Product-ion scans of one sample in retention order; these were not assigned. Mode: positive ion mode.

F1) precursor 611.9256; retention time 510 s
115.1119 2
117.0910 1
173.1542 3
231.1953 1
311.2185 1
369.2614 1
371.2412 1
429.2823 1
445.3114 1
609.5068 1
611.9259 100

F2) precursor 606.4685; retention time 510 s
115.1121 32
117.0912 34
173.1538 100
174.1575 10
175.1332 11
231.1960 17
233.1750 12
311.2188 7
313.2020 7
369.2625 16
371.2388 13
387.2731 8
427.3012 13
429.2804 15
445.3127 7
447.2968 8
487.3228 8
563.3793 10

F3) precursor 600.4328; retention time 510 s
115.1126 31
117.0912 44
173.1536 100
174.1578 18
175.1342 13
231.1948 17
233.1744 26
311.2195 25
345.2055 13
369.2640 27
371.2414 34
387.2724 18
427.3007 12
429.2819 21
485.3458 15
487.3252 15
503.3538 12
543.3856 15

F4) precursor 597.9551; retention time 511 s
115.1114 41
117.0919 76
173.1534 100
174.1577 15
175.1323 23
231.1949 21
233.1757 12
255.1538 15
311.2190 24
313.2003 12
369.2633 19
371.2400 28
387.2713 14
427.3037 23
429.2823 28
485.3439 15
487.3244 16
543.3900 21

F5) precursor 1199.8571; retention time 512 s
115.1116 3
116.1154 1
117.0905 2
173.1541 8
174.1572 3
175.1341 1
176.1353 1
231.1950 3
232.2004 1
289.2361 1
290.2415 1
291.2169 1
1194.8959 1
1195.9062 3
1196.9060 4
1197.9080 1
1199.8566 100

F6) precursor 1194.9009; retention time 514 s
101.1014 7
115.1113 27
117.0899 23
117.1156 5
157.1238 6
173.1531 100
174.1558 10
175.1335 12
231.1965 22
233.1745 13
233.2044 7
289.2381 9
291.2192 6
349.2576 7
463.3679 5
571.4091 5
657.4449 6
1194.9044 45

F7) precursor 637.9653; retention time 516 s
115.1129 100
117.0896 57
173.1542 62
174.1548 29
231.1951 49
233.1761 28
255.1580 26
255.2321 79
281.2450 55
283.2623 92
309.2777 94
311.2191 34
371.2401 52
429.2783 27
447.2917 24
488.3171 26
503.3609 23
635.4611 51

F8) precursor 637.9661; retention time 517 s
115.1119 31
117.0912 41
173.1538 100
174.1575 12
175.1339 16
231.1955 36
233.1724 22
255.2310 13
283.2611 13
289.2372 13
309.2791 15
311.2179 15
313.1999 15
369.2627 21
371.2384 21
427.3015 12
429.2803 29
485.3466 14

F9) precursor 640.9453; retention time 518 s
115.1112 2
117.0899 1
173.1537 4
174.1577 1
231.1945 2
283.2635 1
311.2220 1
369.2613 1
371.2402 2
429.2819 1
445.3141 1
640.9453 100

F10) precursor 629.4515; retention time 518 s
115.1117 30
117.0908 39
173.1541 100
175.1341 25
231.1945 21
233.1722 18
311.2195 24
369.2613 31
371.2387 36
387.2725 18
427.3073 22
429.2817 32
485.3434 22
487.3236 31
503.3542 17
543.3860 16
545.3677 20
601.4318 20

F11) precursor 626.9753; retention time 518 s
115.0755 10
115.1118 32
117.0902 64
173.1539 100
175.1322 21
231.1936 19
233.1753 19
255.1608 15
311.2181 15
369.2628 14
371.2388 23
387.2709 13
427.3039 12
429.2827 37
445.3105 13
487.3180 11
543.3871 16
625.4572 11

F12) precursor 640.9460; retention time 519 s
115.1117 2
173.1542 3
231.1956 1
311.2207 1
369.2606 1
371.2404 1
429.2816 1
640.9465 100

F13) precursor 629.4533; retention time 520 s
115.1120 42
117.0914 32
173.1536 100
174.1585 12
175.1333 15
231.1973 24
233.1724 20
255.1565 13
311.2191 19
369.2603 24
371.2413 22
387.2728 18
427.3011 18
429.2832 21
445.3117 12
485.3435 14
503.3569 11
543.3856 13

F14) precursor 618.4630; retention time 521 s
115.0746 29
117.0939 18
175.1124 19
289.9408 16
309.2849 16
331.1662 18
333.1670 48
335.1848 31
361.2349 18
363.2140 37
393.9662 35
413.9779 26
415.9706 19
475.9913 39
477.9929 68
540.0062 100
558.0143 59
616.4437 16

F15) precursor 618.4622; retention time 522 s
175.1452 15
211.0926 15
283.2619 23
331.9609 23
333.1646 65
335.1861 32
363.2177 17
373.9693 15
393.9735 20
411.3571 15
413.9805 18
415.9799 19
455.9833 20
475.9957 16
477.9897 23
540.0087 100
558.0129 28
615.4268 17

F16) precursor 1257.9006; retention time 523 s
115.1091 5
173.1560 15
174.1553 4
231.1594 3
231.1953 9
295.2935 3
414.1986 2
523.3752 3
711.4679 3
818.4934 3
945.7408 3
1239.2133 3
1252.9320 3
1253.9393 4
1254.9650 6
1255.9615 7
1256.1869 2
1257.9008 100

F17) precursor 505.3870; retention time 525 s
109.0975 6
171.1402 5
192.1135 5
227.1739 6
227.1979 8
249.1398 6
251.2081 5
255.2306 9
277.1761 5
279.2288 7
279.7449 5
297.1167 5
433.2505 5
457.2784 5
502.3618 7
503.2768 13
503.3997 7
505.3882 100

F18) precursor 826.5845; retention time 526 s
175.1358 8
227.1199 6
227.2020 100
228.2030 15
229.2076 8
272.1987 6
275.1967 7
291.1872 7
307.2661 7
309.2791 13
351.2322 5
353.1956 5
619.4434 7
679.4738 6
679.6414 5
823.5418 9
823.5895 8
824.5974 5

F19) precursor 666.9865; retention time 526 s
115.1118 37
117.0911 38
171.1387 30
173.1537 100
174.1576 14
175.1327 18
185.1335 13
231.1969 32
233.1747 18
283.2642 37
309.2793 33
369.2613 17
371.2398 30
387.2685 20
427.3015 16
429.2817 26
487.3242 17
621.4180 12

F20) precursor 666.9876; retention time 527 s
115.1116 45
117.0910 33
171.1380 20
173.1533 100
175.1326 14
231.1956 47
233.1754 18
283.2643 23
289.2359 13
309.2770 23
311.2191 17
369.2605 21
371.2408 23
387.2723 14
429.2845 27
445.3148 13
487.3229 12
621.4191 12

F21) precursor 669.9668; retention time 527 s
115.1120 2
117.0911 1
173.1540 4
231.1944 2
311.2186 1
369.2589 1
371.2397 1
429.2813 1
487.3239 1
669.9666 100

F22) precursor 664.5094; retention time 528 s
115.1115 35
117.0911 40
171.1393 8
173.1536 100
174.1572 9
175.1328 12
231.1958 32
233.1747 19
283.2635 13
289.2377 8
309.2788 11
311.2206 11
369.2602 11
371.2410 22
427.3025 9
429.2831 17
445.3110 9
543.3872 11

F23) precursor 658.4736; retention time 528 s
115.1115 42
117.0909 56
173.1540 100
174.1574 19
175.1342 19
231.1976 21
233.1748 19
255.1588 16
311.2204 16
369.2637 28
371.2404 23
427.3036 11
429.2826 30
445.3111 18
485.3424 11
487.3259 15
503.3530 17
543.3857 20

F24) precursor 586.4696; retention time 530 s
117.0924 23
121.1030 38
189.1122 26
233.1782 27
255.2367 82
283.2648 23
301.1855 28
302.1793 33
303.1572 42
305.1740 35
307.1856 28
312.2995 22
313.2751 36
317.1725 91
375.3315 21
583.3383 22
583.4523 33
586.4700 100

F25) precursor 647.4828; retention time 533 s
115.1146 14
207.1815 11
225.1136 10
291.1882 10
323.2942 11
347.2293 12
355.2834 11
361.1969 12
361.2467 14
389.2322 35
391.2442 21
487.8348 10
561.4114 18
570.8805 10
644.5134 15
644.5672 10
645.3781 11
645.4668 100

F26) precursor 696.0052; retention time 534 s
115.1120 49
117.0904 40
173.1541 100
174.1580 27
175.1341 30
185.1361 20
231.1960 46
233.1745 21
309.2791 94
310.2805 37
311.2179 21
311.2972 32
313.1953 22
371.2398 30
429.2808 31
487.3217 21
629.4098 21
693.5665 19

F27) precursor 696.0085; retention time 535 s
115.1119 28
117.0911 27
173.1543 100
174.1561 16
175.1335 13
185.1337 15
231.1962 47
233.1753 19
309.2794 31
310.2793 11
311.2196 12
369.2615 16
371.2411 18
429.2828 19
430.2830 10
485.3456 12
487.3219 16
621.4196 11

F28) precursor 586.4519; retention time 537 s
85.1024 4
107.0788 4
111.0782 6
165.0878 4
227.2026 6
255.2333 17
256.2357 7
283.2648 5
301.1760 6
327.1939 4
329.2063 5
411.3603 9
467.3555 5
551.4674 5
583.4542 100
583.5433 5
584.4577 58
586.4516 6

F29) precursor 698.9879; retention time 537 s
115.1118 2
117.0911 1
173.1538 3
185.1344 1
214.1540 1
231.1962 1
311.2190 1
369.2621 1
371.2412 1
429.2831 1
445.3126 1
485.3443 1
697.4765 1
698.9879 100

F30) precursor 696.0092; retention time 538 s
115.1121 49
117.0911 32
173.1541 100
174.1577 15
175.1330 11
185.1344 15
214.1550 12
231.1961 30
233.1759 19
289.2383 10
311.2199 14
369.2603 19
371.2425 15
387.2731 10
429.2825 21
445.3123 10
485.3434 9
487.3244 11

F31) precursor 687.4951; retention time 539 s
115.1117 42
117.0907 28
173.1544 100
175.1355 9
231.1950 21
232.1965 10
233.1748 21
311.2201 13
369.2624 15
371.2412 18
387.2712 12
427.3043 14
429.2808 21
430.2788 10
445.3129 9
485.3481 9
487.3230 11
685.5206 46

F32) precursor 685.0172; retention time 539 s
115.0758 11
115.1118 47
117.0908 50
173.1540 100
175.1331 22
231.1964 26
233.1760 10
289.2361 12
311.2195 11
369.2618 15
371.2417 19
387.2723 12
401.2311 25
427.3034 8
429.2773 23
445.3147 8
485.3477 14
683.4785 15

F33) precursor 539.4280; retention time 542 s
93.0683 3
105.0749 3
107.0911 5
119.0884 3
169.0491 3
172.0059 3
181.1239 3
193.1256 3
221.1545 3
282.2783 10
285.1710 3
327.2335 3
329.1751 4
452.0023 3
469.3227 5
474.4685 3
537.6143 3
539.4276 100

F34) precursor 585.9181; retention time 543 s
101.0678 11
157.0861 7
159.1144 7
199.1673 8
227.2001 7
255.2329 20
256.2315 8
299.1610 48
300.1631 11
301.1700 8
303.1939 8
305.1712 15
317.1656 9
327.1915 16
327.2275 7
331.2211 7
582.4376 58
583.4438 100

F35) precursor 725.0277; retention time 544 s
115.1110 36
117.0904 21
173.1537 100
174.1577 13
175.1339 15
214.1550 13
231.1957 64
233.1738 26
289.2402 14
311.2203 14
369.2623 12
371.2441 12
427.2987 19
429.2822 15
487.3270 11
503.3569 12
545.3676 12
721.5982 13

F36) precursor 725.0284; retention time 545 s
115.1117 31
117.0915 25
173.1536 100
174.1581 13
175.1323 12
185.1351 9
199.1705 12
214.1552 13
231.1953 35
233.1756 19
289.2355 11
311.2180 10
369.2607 13
371.2431 23
427.3043 9
429.2818 22
485.3419 10
543.3846 12

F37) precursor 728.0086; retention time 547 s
115.1118 2
117.0912 1
173.1538 4
174.1571 1
185.1340 1
214.1554 1
231.1955 2
311.2181 1
369.2611 1
371.2412 1
387.2710 1
429.2833 1
728.0091 100

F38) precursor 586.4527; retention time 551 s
135.1409 13
255.2321 27
277.1438 20
281.2524 14
283.2661 15
301.1796 100
302.1794 25
305.1724 87
306.1749 19
308.3007 16
329.2095 16
331.1916 19
331.2182 16
583.4352 14
583.4728 23
583.9064 13
584.4077 12
586.4460 24

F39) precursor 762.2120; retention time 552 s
115.1132 29
117.0923 32
173.1549 82
233.1742 30
269.2473 30
283.2628 94
297.2809 34
309.2778 30
371.2401 27
593.4556 35
727.5046 100
728.0053 69
728.5082 24
729.0085 42
758.5679 25
759.5378 33
759.5751 23
760.5450 25

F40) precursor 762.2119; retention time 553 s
115.1110 35
117.0923 27
173.1534 100
175.1322 30
185.1336 21
231.1978 27
233.1755 35
255.1557 22
269.2465 69
281.2505 22
283.2640 91
297.2810 24
307.2609 23
323.2573 20
369.2647 21
728.0086 23
759.5833 34
760.5492 29

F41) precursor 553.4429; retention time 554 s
149.1375 3
163.1515 3
165.0546 3
171.1383 2
181.0838 4
183.1370 2
199.1709 3
255.1531 3
283.2673 3
295.1879 3
298.3463 4
299.3487 3
355.0590 3
478.9691 3
550.6279 10
551.4256 16
551.6284 12
553.4442 100

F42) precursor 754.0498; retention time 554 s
115.1117 36
117.0903 32
173.1543 100
174.1567 19
175.1338 15
227.2011 27
231.1961 53
233.1748 17
243.1750 16
289.2402 15
311.2188 17
369.2591 14
371.2412 19
427.3019 16
429.2800 25
445.3084 14
543.3862 15
751.6028 35

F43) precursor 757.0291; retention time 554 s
115.1122 4
117.0902 2
173.1530 6
174.1577 1
185.1344 2
214.1555 1
231.1955 3
233.1738 1
255.1579 1
311.2194 2
313.1994 1
369.2620 3
371.2397 2
429.2810 3
487.3268 2
754.6238 2
755.5152 2
757.0281 100

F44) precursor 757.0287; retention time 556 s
115.1110 3
117.0914 1
173.1540 6
174.1565 1
185.1339 1
214.1551 2
231.1961 3
233.1764 1
243.1756 1
289.2382 1
369.2627 1
371.2418 1
429.2819 2
487.3251 1
503.3547 1
545.3611 1
755.5196 1
757.0298 100

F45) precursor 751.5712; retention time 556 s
115.1120 31
117.0908 26
173.1540 100
174.1600 8
175.1326 12
214.1545 12
231.1954 31
232.1987 8
233.1754 21
289.2381 8
311.2183 10
369.2583 11
371.2404 16
427.3036 8
429.2835 15
445.3132 8
485.3433 8
487.3244 9

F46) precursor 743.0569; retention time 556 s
115.1120 34
117.0910 33
173.1545 76
175.1329 17
231.1952 26
233.1761 17
291.2185 18
309.2755 16
369.2627 14
371.2397 14
401.2284 18
429.2805 24
431.2777 11
445.3088 13
485.2889 17
487.3163 19
543.3849 11
741.5468 100

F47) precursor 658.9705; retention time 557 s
123.1185 7
171.1384 21
227.2008 6
249.1098 15
250.1107 8
255.2399 6
283.2627 6
309.2781 12
345.2405 6
347.2187 13
359.2196 7
361.2396 9
375.2119 8
655.3666 6
655.4377 11
655.5109 89
656.5137 100
656.6262 6

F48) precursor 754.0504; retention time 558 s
115.1119 40
117.0910 27
173.1541 100
174.1564 11
175.1344 9
185.1350 17
214.1563 13
231.1954 29
233.1753 12
289.2378 11
311.2210 10
369.2615 12
371.2401 12
429.2816 16
445.3149 8
485.3437 8
487.3251 10
751.6057 8

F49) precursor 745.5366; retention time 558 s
115.1115 51
117.0920 37
173.1533 100
174.1571 15
231.1957 32
233.1730 19
255.1588 14
309.2803 23
311.2220 19
369.2627 21
371.2406 20
387.2735 16
427.3013 14
429.2808 16
445.3111 12
485.3448 11
543.3845 12
743.5509 17

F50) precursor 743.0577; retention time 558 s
115.1118 32
117.0901 37
173.1537 100
174.1562 18
175.1326 14
231.1940 23
233.1744 17
283.2613 12
309.2798 22
311.2192 12
313.1978 11
369.2609 18
371.2395 10
427.3031 12
429.2845 19
485.2830 12
659.4685 9
741.5296 25

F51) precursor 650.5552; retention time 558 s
171.1383 23
199.1712 37
200.1718 14
227.2003 62
228.2070 16
255.2338 34
256.2343 11
269.2468 21
270.2573 11
283.2646 68
310.2779 11
363.2116 32
391.2097 12
647.4518 60
647.7776 20
648.1006 34
648.4460 100
648.7750 35

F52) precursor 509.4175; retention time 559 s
114.0531 3
115.1085 2
143.0861 2
163.1082 2
173.1492 2
174.1385 2
185.1339 3
193.1555 2
215.1218 2
219.1360 2
239.1507 2
265.9077 2
283.2094 3
430.2810 2
469.3661 2
507.3490 2
507.4025 8
509.4173 100

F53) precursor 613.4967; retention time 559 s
153.0934 3
171.1375 19
199.1743 3
253.2203 4
254.2189 3
255.2322 5
256.2322 3
283.2631 9
309.2728 3
327.1917 4
329.2088 15
330.2136 4
331.2190 3
333.2052 3
495.3838 3
611.3975 4
611.4819 44
613.4990 100

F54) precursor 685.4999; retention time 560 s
227.1351 9
249.1095 14
281.2484 36
282.2458 11
283.2623 12
309.2813 30
377.2247 9
399.2118 15
401.2309 100
402.2353 24
429.2640 11
431.2802 15
681.5641 13
682.4741 9
682.5660 34
683.4954 17
683.5592 24
685.4995 75

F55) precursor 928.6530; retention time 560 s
87.0442 74
115.1110 27
117.0928 35
173.1530 39
200.1162 17
203.1282 100
233.1740 25
261.1700 43
289.2365 23
387.2740 17
417.2464 15
429.2823 19
431.2424 15
757.0256 14
925.6470 32
926.6428 25
926.6670 27
928.6529 43

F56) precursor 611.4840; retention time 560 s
85.0998 1
147.1177 2
171.1355 1
227.1383 2
227.2005 2
228.2025 2
253.2198 2
255.2321 7
256.2329 2
283.2646 5
284.2689 2
308.2942 2
327.1896 2
329.2078 2
343.2177 2
608.4915 2
609.4670 3
611.4860 100

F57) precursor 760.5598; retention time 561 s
117.0904 2
173.1530 3
185.1339 2
214.1529 2
227.2016 5
255.2334 3
281.2465 3
283.2621 3
756.5272 24
757.0304 100
757.5315 92
758.0333 34
758.5377 17
759.0378 5

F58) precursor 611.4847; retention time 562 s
227.1994 6
253.2186 3
254.2166 3
255.2335 8
256.2370 2
277.1862 2
281.2562 2
283.2611 12
301.1487 2
301.1899 2
303.1537 2
309.2796 3
327.1959 3
328.1913 2
329.2109 3
609.0649 2
609.4785 8
611.4841 100

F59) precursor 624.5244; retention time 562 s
153.0925 4
165.0949 5
183.1042 4
195.1003 3
277.1828 3
283.2609 4
393.9704 4
413.3232 4
455.3320 7
456.3394 4
475.9884 4
541.0098 4
559.4308 4
621.4979 8
622.0294 53
622.4442 6
622.5039 7
624.5252 100

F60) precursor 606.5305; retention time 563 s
165.0919 7
171.1403 20
172.1420 7
185.1551 8
199.1703 15
227.1985 9
255.2316 11
281.2225 6
283.2638 14
284.2650 6
297.2706 5
319.1872 9
347.2196 100
348.2240 47
349.2258 15
603.4570 13
604.4084 8
604.4566 12

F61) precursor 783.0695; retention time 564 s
115.1115 18
117.0895 15
173.1540 100
174.1577 14
175.1338 19
185.1341 11
231.1949 33
233.1748 10
281.2480 33
289.2367 15
347.2808 9
369.2605 18
371.2379 11
427.3024 9
429.2816 20
445.3116 9
485.3459 8
487.3236 10

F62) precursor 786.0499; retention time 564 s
115.1123 3
117.0895 3
173.1535 14
174.1555 3
231.1954 5
255.2337 3
281.2477 5
311.2202 2
369.2635 2
371.2376 3
429.2831 4
501.2852 3
782.8740 4
783.2087 4
783.5464 4
783.8801 2
784.5391 4
786.0492 100

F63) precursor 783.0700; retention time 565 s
115.1118 31
117.0911 31
173.1545 100
174.1575 12
175.1335 13
185.1350 16
214.1552 14
231.1954 34
233.1739 12
281.2476 10
289.2372 11
347.2792 8
369.2597 14
371.2409 18
387.2701 8
427.3026 10
429.2822 15
487.3211 13

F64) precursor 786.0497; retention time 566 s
115.1113 3
117.0894 2
173.1536 7
174.1567 1
185.1333 2
214.1561 2
231.1963 3
281.2481 2
369.2597 1
371.2412 2
429.2825 2
445.3112 1
487.3237 1
783.2120 2
783.5430 2
783.5982 1
784.5394 1
786.0497 100

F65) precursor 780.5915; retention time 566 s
115.1117 33
117.0907 34
173.1539 100
174.1576 12
175.1329 21
214.1548 10
231.1958 35
233.1755 21
281.2467 11
289.2364 11
291.2161 9
311.2214 11
369.2596 18
371.2400 17
429.2832 17
445.3140 9
487.3231 10
545.3679 9

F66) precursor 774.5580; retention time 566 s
115.1109 47
117.0915 34
173.1539 100
231.1969 39
233.1749 40
281.2461 17
283.2607 13
307.2604 25
309.2769 17
369.2609 16
371.2443 14
385.2573 13
429.2816 38
485.3425 24
771.5659 17
771.5806 21
772.5872 28
774.5557 21

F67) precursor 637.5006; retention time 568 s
95.0848 20
152.0897 13
241.2135 20
253.2160 40
254.2193 21
255.2313 100
256.2332 49
281.2474 62
282.2453 16
283.2634 89
307.2613 15
309.2793 94
311.2956 28
335.2359 14
353.1531 19
480.8139 14
634.5051 30
635.5060 53

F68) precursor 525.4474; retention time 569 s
111.0825 2
135.0784 2
142.0780 2
201.1608 2
209.0809 2
231.1983 2
245.1597 2
250.2507 1
267.2241 2
311.2331 2
522.4417 2
522.4902 1
522.5958 5
522.9334 2
523.3536 2
523.4318 41
523.6014 9
525.4473 100

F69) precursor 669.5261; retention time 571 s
281.2520 7
283.2638 44
284.2680 18
309.2813 61
310.2837 12
311.2944 12
359.2208 9
361.2330 7
385.2341 30
386.2349 7
387.2481 8
603.4069 7
666.6048 13
667.4550 39
667.5078 25
667.6025 18
667.7855 28
669.5261 100

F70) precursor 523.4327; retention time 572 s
123.0415 1
138.0665 1
155.1409 1
184.8956 1
193.1555 1
200.1818 1
216.1805 1
236.2004 1
252.1021 1
255.2326 1
257.2389 1
309.1613 1
361.1584 1
385.3436 1
465.2314 1
505.4669 1
521.3889 1
523.4327 100

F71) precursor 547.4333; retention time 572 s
149.1319 3
151.1129 2
217.1204 5
253.2198 5
263.1617 100
264.1649 29
281.2468 3
298.3492 2
545.4526 2
547.4323 24

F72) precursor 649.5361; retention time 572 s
233.1711 3
253.2172 3
255.2316 3
256.2358 3
269.2514 2
281.2491 3
282.2507 3
283.2614 2
295.2614 3
309.2827 4
361.2365 4
362.2383 3
363.2130 3
395.2555 2
646.4998 5
647.4809 10
647.7814 8
649.5356 100

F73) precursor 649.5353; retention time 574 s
151.1091 4
209.1124 5
249.1451 4
249.1860 4
255.2381 5
267.2325 5
281.2476 14
295.2614 5
297.2724 5
298.2852 4
309.2772 4
363.2184 8
628.7525 5
647.4427 15
647.4885 33
647.6306 5
647.7778 23
649.5361 100

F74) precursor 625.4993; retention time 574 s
159.0823 2
201.1550 2
229.2182 2
247.9333 2
255.2324 4
283.2640 2
284.2751 2
290.9278 2
347.2194 4
471.3863 5
513.3795 2
540.0061 2
541.0026 2
542.0124 2
622.0289 15
623.0360 5
623.4866 8
625.5003 100

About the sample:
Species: Homo sapiens
Instrument: maXis
Method: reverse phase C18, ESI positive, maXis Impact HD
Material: hand skin swab
Extract: methanol 100%
Clinical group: transplant recipients, chronic illness
Treatment: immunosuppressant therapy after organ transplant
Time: clinic visit
Side: Left
Dataset: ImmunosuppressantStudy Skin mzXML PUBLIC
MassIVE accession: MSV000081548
